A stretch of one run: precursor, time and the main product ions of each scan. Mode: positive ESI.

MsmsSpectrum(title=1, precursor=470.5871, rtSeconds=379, peaks={293.1926: 100, 349.7096: 100, 376.7291: 100, 245.0652: 96, 204.1193: 95, 227.2004: 93, 132.0661: 91, 455.3264: 91, 398.1953: 88, 405.2865: 86, 189.0426: 84, 131.0824: 79, 455.2542: 79, 293.1415: 73, 370.1996: 73, 395.1951: 73, 395.7254: 73, 171.1174: 71, 307.1437: 71, 347.1542: 68, 253.2026: 66, 271.1527: 66})

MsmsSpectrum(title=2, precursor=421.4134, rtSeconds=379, peaks={365.1409: 100, 146.1066: 86, 341.8320: 80, 403.3137: 78, 208.1387: 74, 389.1932: 68, 358.2149: 65, 411.8059: 65, 239.1237: 61, 240.9951: 61, 325.0284: 56, 397.2307: 55, 320.1714: 53, 355.2266: 49, 177.1750: 48, 369.7745: 45, 402.2428: 45, 300.0947: 44, 392.2454: 44, 419.3223: 44, 321.1335: 43, 350.3386: 40})

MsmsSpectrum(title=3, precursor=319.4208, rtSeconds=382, peaks={317.2081: 100, 151.0925: 35, 267.1638: 31, 133.0813: 30, 271.1367: 29, 153.1062: 29, 206.7978: 29, 117.0733: 26, 317.1138: 25, 147.1140: 24, 281.2189: 23, 308.2122: 23, 169.1956: 22, 203.1513: 22, 184.0693: 22, 301.2063: 22, 238.2511: 21, 317.1669: 21, 273.0503: 20, 221.1574: 19, 301.1786: 19, 113.1326: 17})

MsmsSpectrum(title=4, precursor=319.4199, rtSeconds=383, peaks={317.2125: 100, 151.0933: 71, 317.1001: 37, 263.2400: 34, 257.2469: 29, 186.0429: 25, 221.2229: 25, 299.1623: 25, 317.1868: 25, 274.6972: 24, 151.1112: 21, 301.2067: 20, 285.2345: 20, 133.0824: 16, 275.9155: 16, 215.9042: 11, 316.3458: 11})

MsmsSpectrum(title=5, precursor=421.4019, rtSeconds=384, peaks={341.2668: 100, 342.2699: 18, 306.7715: 8, 249.1730: 7, 123.8562: 5, 261.0653: 5, 282.0809: 5, 407.3413: 5, 135.1253: 5, 208.2141: 5, 325.2269: 5, 419.1812: 5, 108.0917: 5, 155.1419: 4, 319.1835: 4, 419.2790: 4, 311.1576: 4, 327.8734: 4, 361.2354: 4, 243.7997: 4, 332.9626: 4, 355.2093: 4})

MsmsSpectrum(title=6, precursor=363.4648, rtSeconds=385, peaks={195.1245: 100, 150.1512: 69, 133.0851: 61, 286.1657: 59, 197.0156: 55, 334.7979: 51, 222.9781: 49, 361.2236: 48, 215.0364: 46, 361.1933: 45, 177.1118: 40, 186.9748: 40, 301.2858: 39, 107.0720: 35, 230.1603: 35, 277.1527: 35, 303.1919: 35, 325.2349: 35, 150.1951: 29, 195.8805: 24, 177.9895: 16, 288.2295: 16})

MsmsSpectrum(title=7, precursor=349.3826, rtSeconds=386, peaks={266.1436: 100, 217.1911: 96, 281.2056: 94, 129.0470: 90, 174.1872: 90, 347.7408: 90, 289.1491: 86, 309.2436: 84, 161.1294: 80, 347.2548: 80, 251.1302: 78, 86.9368: 74, 347.1881: 74, 290.1346: 72, 112.9930: 70, 230.0124: 70, 267.2224: 64, 308.2611: 58, 311.2449: 56, 279.8558: 50, 306.0467: 48, 333.1401: 46})

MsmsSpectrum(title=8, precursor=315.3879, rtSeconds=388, peaks={297.2426: 100, 205.1937: 58, 123.1180: 56, 223.2036: 51, 135.1132: 48, 206.1956: 38, 241.2127: 31, 313.2660: 30, 163.1458: 27, 177.1061: 27, 164.1615: 26, 155.0670: 24, 149.1601: 23, 214.0304: 23, 125.0958: 21, 158.1573: 21, 243.2243: 21, 168.1422: 20, 279.2256: 19, 298.2424: 19, 121.1009: 19, 155.0968: 19})

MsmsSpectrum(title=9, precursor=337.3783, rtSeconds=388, peaks={335.2176: 100, 110.0739: 49, 125.0946: 43, 168.9585: 39, 130.9957: 39, 294.2052: 39, 319.2179: 39, 258.9371: 38, 298.1262: 36, 301.1676: 36, 119.9279: 34, 257.1471: 34, 200.8093: 33, 277.2216: 33, 123.0775: 32, 275.1086: 32, 310.1779: 32, 317.1592: 32, 291.0770: 32, 335.2585: 32, 229.1526: 31, 298.1674: 30})

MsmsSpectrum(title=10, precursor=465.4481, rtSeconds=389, peaks={385.2937: 100, 463.3013: 91, 463.2785: 79, 386.2974: 46, 463.2938: 36, 425.1902: 36, 122.0136: 35, 352.2107: 29, 435.7628: 27, 463.7830: 26, 265.1700: 24, 363.2451: 24, 227.2018: 23, 81.0849: 22, 306.1364: 22, 365.1362: 22, 443.1880: 21, 380.1895: 21, 401.1866: 21, 179.0978: 20, 194.2126: 20, 197.1157: 20})

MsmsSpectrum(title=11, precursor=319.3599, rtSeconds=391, peaks={301.2095: 100, 211.1465: 77, 121.1031: 56, 101.0598: 55, 272.1625: 53, 133.0580: 52, 195.0898: 52, 267.1566: 52, 168.0544: 51, 189.0807: 51, 205.0811: 48, 245.1085: 48, 285.1628: 48, 145.1029: 47, 217.1595: 46, 303.2396: 43, 309.8029: 43, 153.0565: 41, 224.2243: 41, 232.8664: 41, 171.1121: 40, 207.2042: 39})

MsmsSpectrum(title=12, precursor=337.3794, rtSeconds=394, peaks={291.1888: 100, 229.2068: 80, 151.1155: 72, 98.0658: 67, 249.9642: 65, 279.2396: 63, 201.1958: 60, 270.0820: 57, 207.1380: 56, 219.1964: 56, 285.2233: 56, 301.9589: 56, 319.2249: 55, 335.2038: 55, 312.7661: 51, 285.0923: 49, 297.2335: 49, 319.2925: 49, 311.8693: 47, 129.0828: 45, 297.1477: 43, 320.2852: 43})

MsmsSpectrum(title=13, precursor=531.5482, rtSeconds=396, peaks={451.3617: 100, 177.1110: 33, 257.2422: 32, 529.3508: 31, 133.0806: 30, 403.2209: 26, 283.2032: 22, 378.7390: 21, 266.1585: 21, 407.3309: 21, 186.0744: 20, 134.0880: 20, 221.1351: 20, 283.1764: 20, 109.0988: 20, 265.2990: 20, 322.2212: 20, 118.9881: 19, 361.2181: 19, 529.8093: 19, 325.2716: 19, 390.7956: 19})

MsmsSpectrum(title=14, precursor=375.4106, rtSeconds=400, peaks={140.0336: 100, 244.0978: 84, 234.9579: 73, 370.8821: 72, 121.1013: 68, 94.0180: 67, 116.9120: 67, 336.2135: 65, 280.1722: 63, 299.1035: 62, 306.1268: 60, 373.2657: 60, 246.2039: 58, 140.0522: 57, 177.1172: 57, 282.2477: 57, 156.9788: 56, 312.3096: 56, 314.2573: 54, 263.3011: 52, 309.7899: 49, 297.1486: 48})

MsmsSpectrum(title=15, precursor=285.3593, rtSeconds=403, peaks={265.1436: 100, 159.1350: 84, 157.1657: 80, 167.1422: 75, 179.1967: 75, 109.1001: 74, 124.1152: 74, 240.1406: 74, 247.2396: 70, 119.0820: 68, 265.2482: 68, 283.0838: 67, 135.1089: 64, 191.1773: 64, 233.2253: 62, 283.1070: 61, 125.1282: 59, 137.1263: 59, 121.1012: 58, 163.1461: 58, 181.1598: 54, 210.1938: 54})

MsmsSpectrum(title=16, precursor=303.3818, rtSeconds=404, peaks={285.2408: 100, 211.2055: 58, 109.1059: 38, 286.2391: 34, 301.1811: 25, 212.2064: 25, 137.1315: 24, 301.1251: 24, 123.1129: 21, 230.2202: 20, 138.1229: 19, 294.2292: 19, 121.1032: 16, 284.7868: 15, 267.1015: 15, 141.1254: 14, 226.2192: 13, 230.0572: 13, 95.0800: 12, 209.8043: 12, 257.1791: 12, 191.1826: 12})

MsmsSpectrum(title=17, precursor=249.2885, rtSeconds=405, peaks={159.1160: 100, 121.1011: 89, 210.0866: 85, 186.9147: 79, 214.0510: 77, 247.2005: 77, 195.0762: 75, 115.0538: 70, 187.8899: 68, 191.1784: 66, 181.1168: 53, 187.0834: 51, 192.0531: 47, 227.0911: 47, 146.0730: 40, 167.1478: 21})

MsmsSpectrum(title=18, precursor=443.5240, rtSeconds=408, peaks={351.2053: 100, 282.1871: 95, 407.3363: 90, 331.3298: 89, 130.0638: 87, 107.0863: 77, 305.1697: 75, 391.2967: 74, 242.9888: 72, 441.3151: 72, 253.2059: 69, 441.2826: 69, 115.0133: 67, 362.1920: 66, 282.1236: 64, 399.2285: 64, 283.2343: 62, 351.2446: 62, 441.2115: 62, 339.3787: 57, 346.0985: 57, 414.1841: 57})

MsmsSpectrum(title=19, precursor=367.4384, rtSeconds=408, peaks={365.1280: 100, 263.0586: 81, 319.2195: 80, 237.1465: 77, 194.1241: 70, 237.1097: 70, 115.9520: 69, 288.1042: 69, 327.0624: 67, 348.2452: 67, 155.9829: 63, 230.1329: 63, 281.1085: 63, 207.0667: 61, 293.2064: 61, 131.0460: 59, 365.2355: 59, 333.3104: 57, 213.1524: 56, 336.9495: 54, 355.7490: 51, 114.9706: 50})

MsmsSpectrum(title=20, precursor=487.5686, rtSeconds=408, peaks={146.0947: 100, 163.0749: 78, 178.1114: 76, 359.2119: 76, 484.9466: 76, 333.1724: 75, 366.2173: 75, 485.3893: 72, 111.1161: 70, 249.1818: 69, 349.2745: 69, 329.2613: 67, 365.0454: 67, 227.0552: 66, 254.1377: 66, 144.0762: 64, 307.2520: 63, 453.7866: 63, 351.2618: 61, 467.2673: 61, 469.3213: 61, 243.2091: 60})

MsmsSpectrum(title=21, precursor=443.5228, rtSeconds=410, peaks={440.3716: 100, 309.2804: 66, 115.0732: 64, 336.2343: 61, 401.1993: 60, 269.1384: 59, 348.2381: 59, 441.3351: 57, 227.1933: 56, 216.2022: 55, 165.0963: 53, 171.1099: 52, 271.1596: 51, 338.3100: 51, 419.2294: 51, 275.1158: 50, 223.0999: 49, 209.1883: 47, 215.1823: 47, 281.2556: 45, 405.2670: 45, 441.3829: 45})

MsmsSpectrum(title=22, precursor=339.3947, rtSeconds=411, peaks={337.1044: 100, 206.1260: 70, 224.1320: 70, 184.1045: 68, 336.7269: 68, 294.2264: 59, 112.0242: 57, 99.1152: 54, 163.9886: 53, 289.1688: 52, 212.8129: 51, 323.1664: 51, 323.2630: 51, 337.3665: 51, 328.8538: 49, 150.0489: 48, 279.2636: 48, 337.2437: 48, 131.0006: 46, 163.9453: 46, 239.2289: 42, 311.1923: 42})

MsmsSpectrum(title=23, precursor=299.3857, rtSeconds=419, peaks={243.2300: 100, 225.2113: 76, 263.2494: 51, 175.1524: 45, 261.2611: 45, 194.1743: 44, 226.2257: 41, 223.2100: 40, 235.9899: 40, 139.1094: 37, 207.2111: 37, 76.0121: 36, 103.0744: 35, 283.2615: 35, 165.0350: 34, 217.1894: 33, 245.2198: 33, 281.1756: 33, 161.1319: 32, 213.1033: 32, 244.2270: 32, 245.0811: 32})

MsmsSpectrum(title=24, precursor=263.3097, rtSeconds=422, peaks={261.1278: 100, 245.2214: 70, 151.1502: 44, 207.0927: 44, 259.1235: 38, 109.0993: 34, 128.9973: 32, 163.1666: 28, 246.2284: 28, 223.0970: 27, 261.0875: 27, 135.1159: 25, 242.2360: 24})

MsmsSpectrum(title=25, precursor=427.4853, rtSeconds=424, peaks={188.1248: 100, 425.2121: 100, 336.2293: 87, 312.3025: 73, 411.2820: 72, 191.0701: 70, 294.1479: 70, 267.1964: 66, 324.3300: 66, 389.1823: 66, 183.1768: 65, 408.3374: 65, 203.1825: 58, 331.1419: 56, 348.1342: 54, 423.7846: 54, 311.1326: 49, 424.3542: 48, 425.3510: 48, 425.2770: 45, 339.2440: 41, 343.2248: 39})

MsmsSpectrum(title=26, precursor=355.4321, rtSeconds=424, peaks={263.2317: 100, 117.0528: 90, 353.2646: 86, 337.2704: 76, 331.3033: 74, 336.7362: 68, 125.0948: 65, 264.2397: 57, 175.1524: 55, 149.1367: 46, 161.1268: 44, 137.1320: 41, 285.1702: 40, 337.2444: 40, 152.1524: 39, 313.2861: 39, 353.1644: 38, 246.2247: 37, 316.9686: 36, 336.2363: 36, 353.4113: 36, 176.1519: 35})

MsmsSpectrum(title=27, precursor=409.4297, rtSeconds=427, peaks={378.3300: 100, 189.0926: 44, 370.8561: 39, 391.2902: 37, 160.0354: 37, 262.1824: 34, 181.1255: 34, 365.1114: 34, 375.8120: 33, 123.9937: 31, 181.0158: 31, 368.0411: 30, 288.2032: 29, 291.1632: 29, 353.3112: 27, 362.2653: 26, 369.2484: 26, 285.1374: 26, 346.2589: 26, 352.3618: 26, 379.3267: 26, 381.1542: 26})

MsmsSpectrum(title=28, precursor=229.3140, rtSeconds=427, peaks={177.1600: 100, 95.0882: 86, 101.0623: 80, 200.1257: 71, 187.1675: 70, 123.1179: 69, 210.1224: 69, 211.1649: 66, 196.1205: 64, 145.1204: 60, 211.2025: 59, 212.1260: 55, 185.1188: 54, 227.1520: 54, 76.9590: 53, 125.1018: 53, 199.1192: 53, 184.0941: 46, 217.1430: 46, 151.0674: 45, 145.9318: 44, 182.1285: 38})

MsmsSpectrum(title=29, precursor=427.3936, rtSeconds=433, peaks={365.2588: 100, 292.2223: 62, 326.1524: 62, 197.1242: 53, 340.1859: 53, 255.2267: 50, 311.2163: 50, 181.1944: 49, 400.1313: 48, 418.7522: 48, 229.2069: 47, 310.2813: 47, 313.1746: 47, 335.1255: 47, 367.2421: 47, 386.1648: 47, 113.1324: 45, 191.0121: 45, 385.1502: 42, 209.1103: 41, 311.3848: 39, 353.2610: 38})

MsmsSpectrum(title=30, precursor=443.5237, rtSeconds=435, peaks={251.1264: 100, 188.1298: 95, 369.6826: 95, 383.3256: 93, 268.7919: 88, 273.1483: 88, 441.2589: 88, 86.1185: 81, 232.1201: 80, 441.3268: 80, 135.0023: 76, 267.1645: 76, 93.0709: 75, 378.2946: 75, 276.1095: 71, 324.9889: 71, 359.2324: 71, 311.2918: 69, 432.0820: 69, 429.3317: 68, 441.3759: 68, 235.8090: 64})

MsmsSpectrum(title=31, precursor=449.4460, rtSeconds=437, peaks={369.2958: 100, 370.2992: 34, 402.7387: 10, 251.0856: 10, 368.6659: 10, 371.2906: 9, 422.2942: 9, 263.1424: 9, 332.1560: 8, 84.0538: 8, 188.0972: 8, 447.2910: 7, 185.8063: 7, 230.7580: 7, 379.3251: 7, 335.6940: 7, 388.8716: 7, 163.0723: 6, 349.2446: 6, 277.1489: 6, 409.2258: 6, 417.3324: 6})

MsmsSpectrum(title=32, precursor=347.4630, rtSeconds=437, peaks={142.1721: 100, 327.2242: 94, 345.0774: 91, 133.0856: 89, 151.0963: 89, 310.1115: 85, 250.2539: 83, 174.1265: 81, 252.1809: 81, 239.2445: 79, 345.2377: 70, 91.1214: 55, 304.6831: 55, 345.2135: 53, 310.0765: 51, 209.1103: 41, 152.9115: 36, 297.7589: 25, 332.2199: 15, 241.9290: 9})

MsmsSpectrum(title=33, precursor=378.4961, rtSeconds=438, peaks={356.2623: 100, 362.0028: 74, 356.7556: 68, 188.1874: 59, 258.2879: 56, 144.8516: 51, 219.9368: 50, 336.2858: 49, 357.2444: 49, 359.2443: 49, 341.0860: 48, 361.3178: 48, 332.3703: 47, 376.4243: 47, 139.1070: 45, 241.1221: 45, 279.1204: 45, 350.2534: 44, 337.2857: 43, 340.1752: 41, 289.2842: 39, 336.1465: 38})

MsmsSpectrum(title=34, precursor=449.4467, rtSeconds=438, peaks={369.2942: 100, 370.2980: 31, 307.1892: 12, 309.7299: 12, 429.3818: 10, 116.0378: 9, 447.2751: 9, 295.2236: 9, 320.1398: 9, 408.2043: 9, 367.1853: 8, 365.1253: 8, 369.8554: 8, 117.9187: 8, 394.3296: 8, 179.1620: 8, 259.2097: 8, 447.1057: 8, 427.2034: 7, 202.2475: 7, 312.0421: 7, 353.2614: 7})

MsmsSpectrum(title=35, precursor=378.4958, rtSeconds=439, peaks={289.2490: 100, 294.2121: 74, 350.2549: 73, 376.4393: 63, 296.1985: 62, 169.0801: 60, 295.1172: 60, 159.8661: 58, 195.9775: 57, 356.2485: 57, 351.2666: 54, 240.1279: 52, 348.7054: 51, 369.2237: 51, 151.1523: 50, 233.2310: 50, 322.0256: 50, 299.9913: 49, 303.9158: 49, 376.2733: 48, 335.9454: 46, 222.9063: 45})

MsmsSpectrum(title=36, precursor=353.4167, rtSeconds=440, peaks={338.3384: 100, 331.2959: 57, 351.2827: 54, 95.0860: 45, 263.1749: 31, 113.0627: 30, 119.0212: 30, 350.7713: 27, 282.8763: 27, 160.1331: 26, 169.7927: 26, 103.0178: 26, 184.9802: 26, 223.2098: 26, 98.9745: 25, 271.1562: 25, 335.3010: 25, 179.1833: 23, 302.0598: 23, 329.2939: 23, 314.3134: 23, 149.8709: 22})

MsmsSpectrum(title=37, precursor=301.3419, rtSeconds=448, peaks={271.2295: 100, 257.0901: 83, 207.0783: 80, 259.1298: 75, 207.2100: 74, 103.0784: 72, 153.1677: 71, 283.0437: 69, 299.1412: 69, 105.0677: 66, 127.1103: 66, 279.0540: 60, 136.1169: 58, 282.2843: 58, 179.1381: 55, 283.1509: 55, 253.2219: 52, 159.0723: 48, 299.1903: 43, 113.1262: 17})

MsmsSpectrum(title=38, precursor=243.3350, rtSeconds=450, peaks={198.7620: 100, 111.1182: 89, 182.0822: 87, 239.2379: 85, 119.0168: 83, 234.0403: 78, 241.1638: 74, 125.1281: 72, 241.2488: 70, 109.0968: 65, 223.2038: 52, 103.9996: 30})

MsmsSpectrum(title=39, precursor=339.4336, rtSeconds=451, peaks={119.0018: 100, 122.8704: 97, 301.0787: 93, 286.1996: 90, 281.1490: 88, 119.0843: 86, 209.1942: 85, 247.2479: 76, 231.8692: 75, 256.2519: 75, 329.6699: 75, 265.2447: 73, 285.2611: 73, 198.1288: 71, 135.1136: 69, 317.1955: 69, 278.1707: 64, 287.2744: 63, 337.2583: 63, 184.8829: 61, 337.0959: 59, 314.2079: 54})

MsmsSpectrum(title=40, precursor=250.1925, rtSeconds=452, peaks={232.0734: 100, 203.0706: 40, 204.0772: 33, 176.0603: 20, 233.0764: 19, 177.0754: 14, 105.0319: 14, 178.0743: 12, 151.0564: 12, 169.0058: 9, 230.8465: 9, 172.1895: 8, 231.2098: 8, 104.0506: 8, 125.9668: 8, 153.0991: 8, 196.1817: 8, 140.1678: 8, 179.0400: 8, 207.0845: 7, 170.0655: 7, 179.0586: 7})

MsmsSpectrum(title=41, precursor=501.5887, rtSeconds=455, peaks={499.3393: 100, 499.3758: 100, 350.6578: 91, 413.2194: 91, 283.2707: 85, 442.3413: 85, 177.1181: 79, 420.8262: 78, 381.2018: 75, 467.3391: 73, 416.4861: 70, 499.2912: 70, 401.1098: 67, 259.2016: 64, 245.1447: 63, 375.9596: 63, 499.8471: 63, 307.2608: 61, 396.0012: 61, 205.1198: 60, 458.1617: 58, 322.1851: 57})

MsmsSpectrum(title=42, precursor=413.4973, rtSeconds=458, peaks={199.0638: 100, 135.0774: 90, 329.0255: 88, 411.3442: 85, 217.1790: 81, 342.0483: 81, 387.1148: 81, 257.2386: 77, 372.1654: 77, 397.1588: 77, 209.0343: 73, 283.2582: 73, 394.3991: 71, 259.1667: 67, 411.3128: 67, 133.0844: 63, 169.9987: 63, 411.0909: 62, 369.3531: 56, 398.4049: 56, 237.1207: 50, 240.0189: 42})

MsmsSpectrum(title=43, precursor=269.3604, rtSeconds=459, peaks={163.1459: 100, 251.2375: 86, 233.2244: 71, 181.1571: 44, 199.1733: 44, 209.1897: 44, 135.1152: 43, 139.1121: 41, 149.1295: 41, 166.9923: 37, 185.1532: 34, 137.1327: 32, 207.2401: 30, 152.1509: 28, 153.1272: 28, 213.1843: 28, 105.0705: 27, 115.9679: 27, 95.0828: 26, 153.1652: 26, 229.2209: 26, 75.0856: 26})

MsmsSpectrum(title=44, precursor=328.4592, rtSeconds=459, peaks={326.2722: 100, 289.1457: 82, 311.2952: 80, 326.1515: 74, 109.0979: 71, 310.3152: 71, 271.2618: 70, 325.3470: 65, 282.2394: 62, 326.2447: 59, 307.2020: 55, 239.2397: 54, 144.9437: 53, 312.2903: 53, 291.7181: 51, 326.2006: 50, 313.2688: 45, 326.3744: 45, 210.1549: 42, 315.6966: 42, 250.2622: 41, 285.2191: 38})

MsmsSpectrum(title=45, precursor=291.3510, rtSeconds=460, peaks={160.1329: 100, 179.0727: 32, 108.0984: 30, 289.2491: 30, 258.2322: 26, 245.1263: 25, 116.0001: 24, 263.9974: 23, 269.1304: 19, 140.1048: 18, 101.0848: 7})

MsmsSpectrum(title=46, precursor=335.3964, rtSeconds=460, peaks={333.2358: 100, 307.1949: 55, 107.0911: 40, 308.1721: 38, 240.1360: 37, 252.1385: 35, 185.0165: 34, 333.1374: 32, 237.1849: 30, 333.2764: 30, 238.1819: 29, 325.1947: 28, 242.0299: 27, 156.1008: 25, 201.1325: 23, 286.2751: 21, 158.0660: 21, 319.1881: 19, 332.6881: 18, 190.2278: 16, 299.0053: 16, 332.6628: 15})

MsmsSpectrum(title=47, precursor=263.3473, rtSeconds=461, peaks={261.1320: 100, 245.2244: 85, 139.0367: 77, 149.1288: 75, 246.2316: 61, 219.2148: 52, 163.1421: 47, 177.1632: 43, 119.0827: 42, 165.1587: 42, 261.1077: 41, 230.2099: 40, 135.1190: 38, 121.0997: 36, 178.0542: 36, 106.8647: 34, 175.1507: 34, 206.2100: 33, 161.1303: 31, 249.1960: 31, 137.0945: 30, 211.9181: 30})

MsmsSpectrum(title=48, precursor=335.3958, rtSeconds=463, peaks={293.2150: 100, 296.2657: 82, 307.1959: 81, 234.0936: 77, 333.1309: 77, 212.7821: 75, 319.1899: 74, 333.2108: 74, 139.8269: 72, 333.1817: 67, 124.9976: 63, 325.2102: 60, 294.1767: 53, 255.2030: 51, 256.9703: 49, 124.1581: 47, 152.9888: 47, 333.2398: 47, 246.2301: 46, 87.0412: 44, 319.1491: 40, 286.1874: 18})

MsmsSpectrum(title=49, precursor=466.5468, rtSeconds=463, peaks={464.2947: 100, 464.3263: 81, 464.3516: 65, 177.1315: 53, 225.9129: 50, 464.3346: 48, 459.4367: 45, 171.1344: 44, 350.3006: 44, 455.2918: 44, 338.2463: 43, 390.3201: 43, 354.9827: 42, 334.1562: 41, 384.1919: 41, 312.7195: 39, 287.2019: 38, 412.2698: 38, 165.1230: 37, 293.1847: 37, 223.0657: 35, 321.1826: 35})

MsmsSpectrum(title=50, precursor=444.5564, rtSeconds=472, peaks={188.1268: 100, 404.3322: 24, 343.1933: 22, 276.2173: 21, 393.3445: 20, 230.1855: 18, 411.3740: 18, 439.8211: 17, 347.7535: 17, 405.2130: 17, 401.2930: 16, 294.2244: 16, 206.1413: 15, 143.8650: 14, 275.1469: 14, 381.2367: 14, 379.2846: 14, 401.1371: 14, 267.2627: 14, 425.3324: 13, 257.2510: 13, 276.7268: 13})

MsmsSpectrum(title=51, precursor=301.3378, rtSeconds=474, peaks={258.2490: 100, 257.2459: 76, 240.2423: 63, 259.2511: 52, 133.1028: 36, 131.0875: 35, 159.1381: 35, 123.1201: 33, 233.1562: 33, 161.1349: 31, 187.1087: 30, 125.1063: 29, 239.1711: 29, 227.2000: 28, 174.1536: 27, 209.1487: 27, 255.2247: 27, 285.2114: 27, 93.0829: 26, 103.0767: 26, 117.0672: 26, 229.0213: 26})

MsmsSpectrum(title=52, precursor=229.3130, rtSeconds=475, peaks={201.1821: 100, 202.1866: 54, 219.1919: 26, 175.1131: 15, 115.9630: 13, 103.0746: 13, 183.1702: 13, 178.8908: 12, 150.0612: 10, 173.0914: 8, 203.1885: 8, 227.0887: 7, 215.0046: 4})

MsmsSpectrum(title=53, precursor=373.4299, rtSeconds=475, peaks={285.2378: 100, 257.8760: 93, 174.1297: 88, 356.0764: 75, 119.0019: 74, 359.2073: 74, 247.0854: 68, 371.1661: 68, 266.9933: 65, 371.2524: 65, 355.2771: 60, 247.8805: 58, 249.9840: 58, 261.2614: 53, 287.0049: 51, 355.0558: 46, 358.2651: 46, 255.7905: 44, 371.2266: 40, 261.2936: 39, 351.9917: 39, 149.0368: 37})

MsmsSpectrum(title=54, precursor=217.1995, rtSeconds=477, peaks={160.9780: 100, 107.0700: 86, 174.9024: 86, 156.9888: 78, 126.0426: 77, 161.1270: 67, 167.9776: 65, 133.0882: 61, 215.1358: 61})

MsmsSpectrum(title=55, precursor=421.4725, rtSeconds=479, peaks={419.2674: 100, 419.3065: 98, 418.4268: 82, 380.2153: 74, 382.2959: 73, 405.3388: 73, 419.3350: 71, 195.1179: 68, 336.1720: 65, 383.3817: 62, 405.3028: 62, 414.7450: 62, 131.0847: 61, 284.3238: 61, 419.1395: 61, 340.1935: 59, 419.1843: 59, 296.1919: 58, 401.3385: 58, 379.3059: 56, 297.2442: 53, 250.0809: 52})

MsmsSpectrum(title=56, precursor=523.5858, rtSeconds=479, peaks={521.3412: 100, 217.1012: 18, 261.2222: 14, 267.1343: 14, 224.1531: 12, 227.1512: 12, 351.3640: 12, 264.8075: 12, 313.2876: 12, 217.1569: 11, 365.9166: 11, 370.1003: 11, 282.2407: 11, 354.0846: 11, 125.0925: 10, 223.0938: 10, 193.0803: 10, 133.0857: 10, 242.2388: 10, 321.9510: 10, 407.1878: 10, 480.2213: 10})

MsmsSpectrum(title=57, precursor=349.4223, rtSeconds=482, peaks={347.2517: 100, 330.6999: 57, 212.8388: 52, 209.1708: 51, 347.1506: 47, 226.2134: 44, 308.3307: 40, 300.2433: 39, 307.2310: 37, 347.3249: 36, 303.0114: 33, 136.9399: 31, 160.1356: 30, 178.0530: 26, 303.1465: 24, 306.2448: 22, 218.1256: 21, 151.1402: 19})

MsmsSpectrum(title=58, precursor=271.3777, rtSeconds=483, peaks={117.0924: 100, 157.1229: 85, 233.2279: 81, 129.1303: 76, 141.0614: 73, 199.1659: 73, 139.1137: 69, 103.0741: 68, 145.0526: 64, 167.1399: 63, 187.1866: 63, 95.0858: 61, 101.9600: 61, 153.1230: 61, 91.0510: 56, 130.9888: 56, 150.1338: 54, 151.1448: 53, 190.0039: 46, 265.1731: 46, 139.1419: 31, 181.1487: 22})

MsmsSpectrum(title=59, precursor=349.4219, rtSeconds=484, peaks={155.1463: 100, 327.2239: 84, 333.8696: 82, 347.1983: 82, 290.2321: 79, 309.2078: 79, 160.1303: 72, 217.1712: 72, 347.2577: 67, 174.0266: 65, 306.2443: 61, 89.9059: 60, 347.2873: 60, 308.0682: 58, 260.7653: 56, 347.1093: 54, 211.0597: 53, 246.0752: 53, 214.8812: 51, 308.9244: 44, 333.2808: 44, 347.0463: 44})

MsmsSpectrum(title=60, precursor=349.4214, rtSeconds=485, peaks={218.1841: 100, 305.2454: 94, 347.1919: 94, 290.9611: 91, 235.1430: 81, 175.1491: 78, 290.0454: 78, 302.9378: 78, 333.0662: 74, 347.2424: 69, 347.3115: 67, 195.1730: 65, 205.2006: 65, 327.2144: 63, 279.2359: 57, 347.9064: 56, 320.2991: 54, 345.9532: 44, 229.0137: 31, 186.0773: 30, 327.9366: 28, 267.2702: 15})

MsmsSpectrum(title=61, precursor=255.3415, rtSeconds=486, peaks={191.1763: 100, 111.1145: 48, 209.1910: 38, 84.9918: 29, 113.0959: 26, 181.9308: 25, 154.1311: 25, 125.0985: 23, 137.0763: 22, 151.1467: 22, 149.1293: 21, 163.1451: 20, 127.1140: 20, 121.1005: 19, 210.1896: 19, 155.1432: 19, 157.1198: 19, 168.1853: 19, 193.1954: 19, 109.0996: 18, 137.1254: 18, 111.0798: 18})

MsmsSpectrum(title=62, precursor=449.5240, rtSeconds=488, peaks={327.1778: 100, 309.3661: 74, 391.4698: 73, 123.1007: 64, 270.2889: 60, 447.3217: 60, 189.9776: 58, 291.2678: 58, 447.1051: 58, 447.3744: 56, 379.9184: 53, 401.2865: 53, 370.2036: 49, 381.2845: 48, 314.0137: 45, 447.4123: 45, 447.1345: 44, 419.3184: 42, 429.3278: 42, 443.2216: 42, 362.1655: 41, 374.8430: 40})

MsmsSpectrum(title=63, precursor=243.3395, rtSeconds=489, peaks={215.1983: 100, 168.9516: 32, 187.1112: 24, 215.2468: 22, 143.1212: 21, 216.2048: 21, 170.0682: 20, 233.2104: 20, 119.0870: 19, 211.1299: 19, 195.1657: 16, 215.9626: 15, 200.1283: 14, 151.1776: 12})

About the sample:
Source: Homo sapiens
Mass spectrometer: maXis
Material: skin swab
Clinical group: healthy
Extract: ethanol-water (1:1)
Method: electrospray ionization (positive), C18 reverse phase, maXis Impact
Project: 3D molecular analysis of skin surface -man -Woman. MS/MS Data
